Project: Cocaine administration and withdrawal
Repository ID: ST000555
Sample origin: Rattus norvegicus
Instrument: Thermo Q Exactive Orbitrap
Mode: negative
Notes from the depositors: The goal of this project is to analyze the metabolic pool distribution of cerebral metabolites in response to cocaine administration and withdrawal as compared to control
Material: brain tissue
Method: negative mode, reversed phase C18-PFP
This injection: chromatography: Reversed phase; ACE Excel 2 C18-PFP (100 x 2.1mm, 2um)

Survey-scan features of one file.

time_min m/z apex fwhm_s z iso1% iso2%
1.78 130.1 1.9e4 2 1 15 -
1.78 458.2 1.8e4 2 1 23 -
1.78 609.3 1.8e4 3 1 34 -
1.78 593.3 1.5e4 2 1 31 -
1.78 684.2 1.3e4 2 1 49 -
1.78 190.1 1.3e4 2 1 17 -
1.78 977.2 9.0e3 2 1 88 -
1.78 467.2 8.8e3 3 - - -
1.78 751.0 8.1e3 5 1 67 -
1.78 522.2 7.7e3 2 - - -
1.78 916.2 6.6e3 2 - - -
1.79 390.1 1.4e4 3 1 22 25
1.79 661.2 6.1e3 4 - - -
1.80 281.2 2.6e4 2 - - -
1.80 396.2 1.5e4 2 1 36 -
1.81 428.3 8.6e3 2 1 25 -
1.81 466.8 8.3e3 1 - - -
1.81 652.9 8.0e3 2 - - -
1.81 187.1 7.8e3 2 - - -
1.82 153.1 1.5e4 2 - - -
1.82 489.1 1.4e4 2 - - -
1.82 505.0 5.8e3 1 - - -
1.83 443.2 8.3e3 2 - - -
1.83 598.0 6.7e3 2 - - -
1.84 341.0 2.8e4 2 1 20 10
1.84 436.2 1.3e4 2 1 22 -
1.84 386.2 7.1e3 2 - - -
1.84 423.2 6.8e3 2 1 43 -
1.84 593.0 6.3e3 2 - - -
1.85 270.0 1.9e4 2 1 13 -
1.85 617.4 7.6e3 2 - - -
1.85 374.2 9.6e3 3 1 28 -
1.85 304.1 7.9e3 3 - - -
1.85 705.0 6.6e3 3 - - -
1.85 706.0 5.8e3 2 1 46 -
1.85 377.2 5.6e3 6 - - -
1.86 272.1 3.2e4 2 1 14 -
1.86 303.1 1.0e4 2 - - -
1.86 381.3 8.5e3 2 - - -
1.87 530.3 6.9e3 5 - - -
